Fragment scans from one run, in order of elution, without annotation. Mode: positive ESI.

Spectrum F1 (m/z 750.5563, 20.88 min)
MZ <- c(103.0586, 146.9819, 184.0731, 185.0771, 186.0783, 196.0179, 255.3197, 361.2479, 361.3358, 405.1178, 440.1899, 548.8974, 606.4532, 649.0900)
rel <- c(4, 10, 100, 20, 9, 4, 4, 3, 4, 4, 6, 4, 4, 4)

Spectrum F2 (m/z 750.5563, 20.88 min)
MZ <- c(184.0402, 185.0595, 186.1003, 359.2952, 361.2531, 364.2448, 365.2092, 387.2645, 390.3221, 391.2203, 392.2777, 393.3855, 609.5617, 625.5286, 626.5821, 627.5346, 652.6715, 663.4584, 664.5286, 707.5845, 732.5549, 733.6304)
rel <- c(69, 11, 8, 22, 16, 94, 10, 27, 52, 8, 90, 12, 14, 42, 100, 20, 5, 54, 34, 9, 28, 7)

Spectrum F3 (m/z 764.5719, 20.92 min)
MZ <- c(184.0520, 343.1854, 361.2776, 376.3569, 378.3914, 387.3233, 404.3640, 459.2969, 479.2611, 480.1282, 497.2676, 547.9045, 607.5209, 623.6060, 640.6194, 663.4655, 664.6116, 665.6376, 721.6750, 746.6740, 747.3046, 755.9315)
rel <- c(9, 5, 13, 3, 41, 18, 100, 11, 8, 5, 6, 3, 3, 10, 3, 52, 3, 8, 4, 20, 5, 6)

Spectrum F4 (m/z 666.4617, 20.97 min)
MZ <- c(440.2046, 441.2098, 442.2117, 495.2666, 496.2694, 497.2719, 498.2747, 552.3329, 553.3351, 554.3381, 609.3946, 610.4009, 666.4612)
rel <- c(8, 13, 10, 4, 30, 100, 97, 9, 54, 84, 9, 32, 3)

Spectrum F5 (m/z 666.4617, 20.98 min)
MZ <- c(553.3870, 554.3704, 608.4971, 609.4910, 610.4272)
rel <- c(10, 13, 7, 48, 100)

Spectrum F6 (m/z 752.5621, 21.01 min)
MZ <- c(184.0846, 185.2030, 363.3635, 364.3541, 389.3596, 390.2546, 391.3007, 611.5465, 627.5671, 664.6044, 665.6385, 692.6210, 708.5671, 709.6204, 725.4106, 734.6902)
rel <- c(5, 4, 16, 7, 4, 74, 5, 100, 11, 11, 4, 8, 7, 4, 5, 17)

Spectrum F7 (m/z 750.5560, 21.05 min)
MZ <- c(184.1588, 185.1434, 328.2904, 359.2999, 361.2879, 365.0848, 387.4495, 390.2980, 392.4073, 464.4171, 467.2571, 550.8975, 609.7506, 625.5677, 626.7086, 652.8447, 663.5872, 664.5182, 707.4855, 732.8197)
rel <- c(19, 8, 4, 12, 21, 8, 8, 100, 13, 5, 5, 5, 7, 40, 21, 4, 66, 13, 23, 14)

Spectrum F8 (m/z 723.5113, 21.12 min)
MZ <- c(184.0732, 185.0767, 186.0775)
rel <- c(100, 29, 14)

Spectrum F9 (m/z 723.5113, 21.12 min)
MZ <- c(184.0529, 185.0041, 186.0439, 625.5911, 664.4915, 705.5405, 706.6058)
rel <- c(100, 31, 15, 33, 4, 5, 4)

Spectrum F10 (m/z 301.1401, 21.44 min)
MZ <- c(94.9804, 132.9251, 171.1660, 202.2370, 219.0968, 230.1673, 240.1765, 240.9778, 242.9512, 244.0269, 245.1493, 255.2183, 257.0360, 258.2603, 260.0909, 266.3176, 273.0491, 283.2643, 284.2066)
rel <- c(5, 5, 13, 11, 12, 6, 26, 32, 13, 5, 100, 21, 5, 5, 13, 7, 6, 53, 6)

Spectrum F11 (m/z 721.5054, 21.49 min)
MZ <- c(184.0379, 185.1336, 597.6584, 639.6102, 662.5916, 663.6318, 703.6946, 704.6291, 721.5152)
rel <- c(100, 9, 7, 4, 31, 8, 3, 5, 43)

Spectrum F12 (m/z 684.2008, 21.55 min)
MZ <- c(147.0656, 149.0448, 207.0323, 221.0842, 223.0636, 225.0429, 239.0949, 266.2842, 266.9989, 281.0509, 285.0095, 299.0616, 341.0175, 355.0699, 359.0283, 400.9844, 429.0881, 475.0031)
rel <- c(13, 21, 14, 41, 5, 17, 7, 6, 13, 18, 13, 8, 100, 48, 41, 15, 23, 5)

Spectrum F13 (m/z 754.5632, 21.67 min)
MZ <- c(393.2068, 394.0724, 735.6000, 736.4819)
rel <- c(100, 16, 25, 11)

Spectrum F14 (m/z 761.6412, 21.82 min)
MZ <- c(184.0884, 184.9834, 742.6479, 743.6628)
rel <- c(100, 18, 16, 5)

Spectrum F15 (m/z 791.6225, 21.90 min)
MZ <- c(124.9996, 184.0732, 185.0768, 186.0775)
rel <- c(4, 100, 34, 24)

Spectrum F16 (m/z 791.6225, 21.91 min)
MZ <- c(184.0307, 185.0291, 186.0399, 732.6239, 761.9620, 762.6705, 781.9945)
rel <- c(100, 37, 23, 4, 12, 3, 3)

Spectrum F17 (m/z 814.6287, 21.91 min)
MZ <- c(184.0186, 185.0203, 186.0347, 754.5900, 795.6899, 796.6924)
rel <- c(100, 14, 6, 8, 12, 6)

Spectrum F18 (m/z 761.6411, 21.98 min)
MZ <- c(184.0403, 185.0100, 742.6445, 743.6392)
rel <- c(100, 16, 16, 3)

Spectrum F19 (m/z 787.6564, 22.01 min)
MZ <- c(184.0085, 185.0422, 186.1110, 769.6263)
rel <- c(100, 21, 7, 23)

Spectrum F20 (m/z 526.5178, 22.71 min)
MZ <- c(255.2759, 270.3102, 283.2630, 298.2879)
rel <- c(11, 100, 82, 16)

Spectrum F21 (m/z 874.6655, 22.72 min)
MZ <- c(184.0279, 526.2796, 690.5557, 813.7007, 814.5877, 815.5019)
rel <- c(29, 8, 3, 8, 100, 41)

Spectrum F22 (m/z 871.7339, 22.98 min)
MZ <- c(633.4402, 687.8931, 688.6034, 811.8538, 812.5585, 813.6375, 836.7939, 853.7138, 854.8694)
rel <- c(8, 4, 100, 6, 38, 9, 4, 8, 3)

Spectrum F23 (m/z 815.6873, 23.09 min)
MZ <- c(184.0165, 185.0537, 186.0236, 796.7106, 797.7109)
rel <- c(100, 23, 7, 9, 24)

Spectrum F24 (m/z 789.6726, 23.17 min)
MZ <- c(184.0184, 185.0179, 186.0316, 771.6477)
rel <- c(100, 24, 7, 21)

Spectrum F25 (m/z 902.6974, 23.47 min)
MZ <- c(184.0662, 592.5320, 719.7118, 841.6979, 842.6530, 843.6515, 866.6655, 883.6761, 884.7109)
rel <- c(100, 9, 5, 5, 44, 22, 4, 13, 13)

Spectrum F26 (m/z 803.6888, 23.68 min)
MZ <- c(184.0517, 185.0764, 186.1251, 785.7256)
rel <- c(100, 16, 5, 18)

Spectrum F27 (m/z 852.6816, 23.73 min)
MZ <- c(94.8560, 124.9990, 184.0733, 852.6893)
rel <- c(1, 1, 15, 100)

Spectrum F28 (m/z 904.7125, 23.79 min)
MZ <- c(184.0045, 592.5414, 618.5082, 721.7783, 843.6891, 844.6594, 845.6169, 886.6733, 887.7230)
rel <- c(100, 3, 9, 3, 7, 39, 12, 5, 4)

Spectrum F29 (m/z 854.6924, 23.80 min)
MZ <- c(184.0299, 184.9944, 794.6210, 795.6042)
rel <- c(100, 4, 7, 15)

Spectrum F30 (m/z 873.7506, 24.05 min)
MZ <- c(576.5593, 599.4413, 600.5215, 634.7650, 635.3882, 688.6500, 689.8350, 690.6017, 794.7346, 796.6514, 813.7587, 814.5947, 815.6577, 827.5667, 837.7260, 838.7985, 839.8130, 840.9213, 843.9843, 844.6464, 855.4920, 856.5392)
rel <- c(5, 11, 6, 12, 65, 7, 12, 44, 4, 5, 9, 26, 9, 7, 100, 45, 18, 7, 6, 6, 72, 34)

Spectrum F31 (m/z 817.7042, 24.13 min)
MZ <- c(184.0134, 185.0133, 186.0557, 758.6090, 798.6026, 799.6646)
rel <- c(100, 26, 7, 10, 4, 28)

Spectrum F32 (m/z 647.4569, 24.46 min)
MZ <- c(147.1170, 189.1640, 291.1147, 347.1774, 348.1808, 385.2298, 403.2400, 441.2922, 442.2951, 591.3964, 592.4001, 647.4587)
rel <- c(1, 1, 1, 5, 1, 2, 1, 14, 4, 3, 1, 100)

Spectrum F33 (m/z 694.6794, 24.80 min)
MZ <- c(308.3060, 309.2422, 311.3720, 339.3440, 410.2698, 438.3792, 523.6269, 618.7143, 634.5478, 636.5670, 658.6542, 659.6810, 663.2988, 664.1935, 676.5342, 677.4919)
rel <- c(4, 7, 7, 5, 3, 4, 3, 27, 6, 33, 18, 19, 4, 3, 100, 43)

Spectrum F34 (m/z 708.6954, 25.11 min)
MZ <- c(341.1628, 411.4668, 540.5467, 581.4138, 632.7629, 648.5400, 650.5883, 651.2548, 652.2178, 654.5552, 663.6343, 673.5273, 690.5055, 691.5898)
rel <- c(3, 8, 3, 5, 86, 3, 100, 3, 4, 4, 6, 7, 19, 12)

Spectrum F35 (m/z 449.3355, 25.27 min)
MZ <- c(85.0856, 100.1202, 141.1360, 142.1571, 149.0984, 289.1559, 290.1636, 291.1404, 293.0615, 301.1785, 308.1703, 309.2213, 321.0773, 361.3596, 389.2110, 391.2216, 393.1547, 394.0607, 407.4584, 431.2639, 432.3224, 433.1764)
rel <- c(29, 17, 80, 54, 5, 34, 71, 75, 6, 5, 29, 27, 7, 5, 6, 5, 19, 5, 100, 37, 6, 5)

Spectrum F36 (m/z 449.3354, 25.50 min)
MZ <- c(99.1207, 141.1207, 142.1645, 150.1411, 289.1081, 290.1720, 291.2224, 292.0226, 307.2000, 308.2464, 309.1586, 389.2697, 391.3481, 393.1194, 404.4944, 406.7017, 407.4531, 411.3769, 413.2972, 431.3430, 432.2165, 440.6877)
rel <- c(24, 100, 88, 6, 48, 100, 93, 6, 13, 52, 33, 11, 12, 23, 5, 7, 9, 5, 9, 25, 8, 5)

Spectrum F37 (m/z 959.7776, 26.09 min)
MZ <- c(91.1263, 98.0962, 111.8730, 134.9486, 200.7673, 222.8272, 234.7304, 265.8051, 631.4717, 650.6243, 669.4000, 682.8122, 685.4750, 711.1155, 758.5008, 787.7864, 874.6989, 940.6564, 941.6636, 942.6556)
rel <- c(23, 18, 20, 24, 21, 20, 19, 24, 65, 23, 28, 23, 21, 22, 21, 21, 100, 90, 52, 29)

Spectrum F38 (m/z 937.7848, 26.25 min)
MZ <- c(97.9143, 101.8998, 126.9023, 263.1538, 438.8681, 589.2451, 599.5070, 608.6715, 621.4858, 635.5066, 657.4841, 682.2071)
rel <- c(12, 13, 14, 15, 14, 14, 46, 15, 56, 37, 100, 14)

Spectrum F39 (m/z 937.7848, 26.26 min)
MZ <- c(597.3589, 599.6012, 601.4416, 602.5342, 603.5121, 607.5546, 621.5395, 622.5996, 628.7017, 635.5796, 655.4789, 657.5112, 658.6089, 669.5735, 681.5723, 877.3081, 877.9565, 902.8798, 918.9690, 919.9070, 920.8260, 937.7745)
rel <- c(2, 4, 2, 2, 2, 4, 39, 2, 2, 2, 10, 45, 7, 2, 2, 3, 3, 2, 3, 3, 5, 100)

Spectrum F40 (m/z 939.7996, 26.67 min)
MZ <- c(91.0471, 111.1241, 145.1824, 170.0078, 287.1678, 334.7830, 402.7693, 657.1295, 790.9069)
rel <- c(85, 79, 97, 78, 81, 90, 97, 100, 88)

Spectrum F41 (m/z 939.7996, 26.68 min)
MZ <- c(599.5253, 600.5518, 609.6272, 611.6870, 621.6184, 623.5747, 624.5528, 655.6088, 656.6191, 657.4615, 658.5289, 659.6539, 660.8003, 668.6390, 669.7329, 671.6639, 683.5816, 879.9174, 920.9952, 921.9864, 922.9472, 939.8035)
rel <- c(8, 5, 5, 4, 2, 4, 2, 2, 3, 11, 4, 13, 3, 2, 2, 6, 2, 2, 3, 9, 4, 100)

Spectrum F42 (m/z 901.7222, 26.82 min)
MZ <- c(595.4786, 597.5013, 599.5057, 600.5095, 601.5233, 602.5316, 603.5248, 604.5496, 617.4925, 619.5042, 621.4821, 623.4557, 625.5117, 645.4831, 647.5854, 883.7798, 884.7556, 901.7172)
rel <- c(2, 5, 3, 2, 4, 2, 2, 1, 1, 25, 33, 31, 2, 4, 2, 8, 3, 100)

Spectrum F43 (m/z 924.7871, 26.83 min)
MZ <- c(574.5679, 575.5872, 576.5794, 577.5752, 578.5495, 597.5516, 599.5473, 600.5664, 601.5755, 602.5956, 623.5730, 624.5813, 625.5806, 626.5784, 627.5981, 628.5845, 652.6008, 888.8635, 906.8883, 907.8333)
rel <- c(4, 5, 8, 8, 6, 3, 5, 9, 6, 9, 5, 12, 10, 17, 6, 6, 6, 6, 100, 39)

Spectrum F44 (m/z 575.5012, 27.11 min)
MZ <- c(123.1251, 135.1422, 137.1573, 149.1488, 161.1367, 163.1379, 175.1591, 177.1399, 189.1677, 237.2265, 239.2396, 245.2328, 263.2234, 265.2370, 301.2828, 313.3046, 319.2833, 339.2819, 483.4424, 501.4771, 519.4565, 575.4937)
rel <- c(10, 15, 9, 16, 13, 19, 15, 9, 9, 12, 45, 34, 82, 12, 9, 42, 99, 10, 8, 24, 10, 100)

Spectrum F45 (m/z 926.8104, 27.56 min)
MZ <- c(577.5541, 578.5674, 579.5277, 599.5573, 601.5751, 603.5673, 604.5419, 605.6586, 627.6218, 629.5649, 631.5923, 891.8384, 909.1094, 909.8354)
rel <- c(4, 8, 4, 17, 17, 12, 8, 5, 39, 35, 4, 9, 12, 100)

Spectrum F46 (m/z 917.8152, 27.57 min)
MZ <- c(393.1254, 575.7411, 577.4359, 578.5578, 579.4495, 591.6199, 599.5165, 603.5273, 613.5728, 616.5391, 625.4869, 634.9197, 635.5613, 637.6201, 647.6475, 661.6191, 803.7555, 857.8175, 859.6240, 899.9373, 900.8292, 908.3828)
rel <- c(20, 35, 100, 98, 19, 20, 36, 18, 96, 21, 22, 33, 99, 23, 73, 61, 20, 25, 23, 64, 24, 25)

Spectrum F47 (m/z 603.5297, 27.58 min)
MZ <- c(245.3016, 246.2889, 247.2959, 248.3038, 263.2737, 264.3040, 265.2832, 266.2392, 267.2609, 319.3368, 320.2945, 321.2753, 337.3115, 339.3117, 340.2852, 341.2962, 510.4707, 528.4917, 529.4619, 546.5100, 547.4798, 584.5001)
rel <- c(16, 11, 28, 9, 41, 25, 100, 31, 8, 46, 37, 22, 8, 33, 19, 11, 13, 41, 25, 48, 15, 11)

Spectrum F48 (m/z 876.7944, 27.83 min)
MZ <- c(577.0480, 577.7673, 578.4631, 579.3619, 603.6323, 604.4292, 859.8487, 860.7932)
rel <- c(9, 100, 36, 5, 72, 24, 15, 6)

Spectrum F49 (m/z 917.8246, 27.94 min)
MZ <- c(593.7866, 601.4668, 602.7542, 603.5882, 616.4544, 617.6043, 618.5973, 619.6686, 620.6674, 621.6818, 629.6110, 633.5513, 634.5905, 635.5258, 643.6105, 652.7805, 849.0733, 881.8914, 893.8528, 899.0630, 899.8325, 900.8065)
rel <- c(17, 46, 47, 34, 18, 51, 34, 57, 37, 9, 12, 26, 25, 16, 8, 17, 11, 13, 17, 30, 100, 57)

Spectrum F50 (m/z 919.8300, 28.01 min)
MZ <- c(525.4304, 563.6099, 581.5568, 599.5548, 603.4780, 614.9265, 618.1930, 619.6570, 623.5621, 627.6920, 635.4028, 637.5608, 639.5092, 642.8583, 646.8585, 649.5967, 663.5299, 827.8699, 860.4634, 891.7839, 901.9965, 902.9191)
rel <- c(15, 16, 36, 23, 35, 24, 20, 17, 32, 22, 20, 100, 18, 16, 15, 35, 32, 17, 25, 21, 91, 22)

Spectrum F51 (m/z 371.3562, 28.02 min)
MZ <- c(135.1141, 147.1258, 149.1487, 161.1607, 162.1597, 176.1582, 189.1875, 190.1631, 203.1987, 204.2085, 215.1955, 216.1667, 230.2184, 234.2430, 243.2663, 244.2269, 257.2520, 258.2242, 259.2520, 260.2560, 274.2183, 288.2741)
rel <- c(34, 28, 28, 38, 35, 26, 28, 33, 32, 34, 27, 44, 37, 43, 46, 100, 27, 61, 33, 73, 55, 59)

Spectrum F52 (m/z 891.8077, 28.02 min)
MZ <- c(95.0852, 109.1004, 129.1194, 177.7827, 265.2525, 269.2059, 315.1157, 457.7573, 543.2665, 591.5323, 592.5382, 603.5365, 604.5392, 794.3477)
rel <- c(21, 17, 12, 14, 22, 16, 19, 14, 13, 49, 100, 47, 63, 16)

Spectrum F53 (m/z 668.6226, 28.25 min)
MZ <- c(369.3033, 370.3392, 371.3474, 650.5206, 651.6454)
rel <- c(35, 100, 69, 3, 13)

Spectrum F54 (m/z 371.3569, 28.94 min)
MZ <- c(162.2112, 175.2256, 190.2304, 203.2428, 204.2294, 215.2487, 216.2147, 220.2761, 229.2173, 230.2477, 233.2648, 234.2621, 243.2675, 244.2592, 248.3035, 257.2836, 258.2531, 259.2921, 260.2468, 274.2824, 288.2481, 314.3044)
rel <- c(33, 27, 34, 28, 39, 28, 42, 25, 21, 36, 21, 40, 51, 100, 23, 27, 66, 33, 69, 54, 61, 25)

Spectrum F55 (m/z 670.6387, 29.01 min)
MZ <- c(180.0845, 272.2366, 283.2292, 292.3242, 301.2825, 302.3589, 303.2767, 370.3067, 371.3685, 425.3962, 555.4243, 582.8984, 603.4089, 610.3876, 611.4164, 612.4403, 622.9775, 635.2281, 652.3052, 653.4231, 654.5731, 661.1285)
rel <- c(9, 7, 15, 6, 6, 6, 100, 58, 32, 9, 14, 7, 9, 13, 21, 20, 7, 9, 41, 52, 8, 6)

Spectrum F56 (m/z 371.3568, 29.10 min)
MZ <- c(135.0921, 136.0801, 147.0905, 148.0951, 149.1266, 161.1257, 162.1467, 176.1378, 190.1198, 204.1571, 216.1536, 220.1874, 230.1958, 234.2050, 243.1689, 244.1912, 257.1216, 258.1990, 259.2080, 260.1969, 274.2457, 288.2711)
rel <- c(41, 29, 34, 29, 32, 46, 46, 31, 31, 44, 44, 30, 35, 43, 45, 100, 30, 67, 39, 70, 51, 67)

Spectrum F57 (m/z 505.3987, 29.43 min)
MZ <- c(175.1777, 253.0331, 295.7227, 323.1576, 370.8486, 384.9352, 386.9569, 389.0230, 390.8941, 417.3878, 445.2224, 445.9023, 447.1578, 448.0734, 461.2583, 463.1483, 464.7297, 469.4935, 477.7974, 487.2633, 488.3484, 497.0106)
rel <- c(7, 13, 7, 8, 9, 7, 7, 16, 8, 8, 25, 18, 26, 12, 10, 12, 7, 10, 7, 43, 23, 100)

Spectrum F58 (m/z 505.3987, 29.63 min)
MZ <- c(253.0335, 312.0880, 323.0858, 364.8958, 389.1468, 393.3036, 419.9701, 431.2326, 444.3460, 445.1698, 446.1202, 447.2524, 448.1246, 461.2067, 469.3696, 470.4566, 486.4950, 487.4839, 488.4703, 495.7311, 496.8800, 497.6549)
rel <- c(8, 7, 10, 6, 11, 6, 10, 6, 11, 26, 20, 48, 7, 9, 17, 8, 12, 72, 22, 9, 100, 19)

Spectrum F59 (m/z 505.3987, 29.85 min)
MZ <- c(252.9956, 268.9885, 375.1493, 387.0190, 388.0325, 393.0515, 419.9742, 420.8218, 422.9202, 444.5217, 445.1466, 447.0974, 448.2494, 462.2777, 469.4135, 475.3543, 486.7097, 487.4718, 488.3934, 493.8760, 497.0713, 498.0111)
rel <- c(16, 10, 7, 14, 11, 9, 16, 19, 8, 7, 17, 45, 8, 7, 15, 11, 33, 46, 24, 7, 100, 7)

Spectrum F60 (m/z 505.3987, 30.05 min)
MZ <- c(248.9763, 252.9994, 266.3316, 329.3016, 349.1358, 385.3384, 393.1611, 411.4075, 420.0732, 420.9251, 423.1537, 445.2277, 446.1048, 447.0990, 448.1971, 461.2141, 463.1812, 469.3039, 486.4894, 487.4178, 488.2502, 496.9471)
rel <- c(9, 8, 6, 8, 7, 6, 7, 6, 18, 16, 5, 29, 15, 40, 10, 13, 9, 9, 11, 51, 11, 100)

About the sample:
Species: Homo sapiens
Study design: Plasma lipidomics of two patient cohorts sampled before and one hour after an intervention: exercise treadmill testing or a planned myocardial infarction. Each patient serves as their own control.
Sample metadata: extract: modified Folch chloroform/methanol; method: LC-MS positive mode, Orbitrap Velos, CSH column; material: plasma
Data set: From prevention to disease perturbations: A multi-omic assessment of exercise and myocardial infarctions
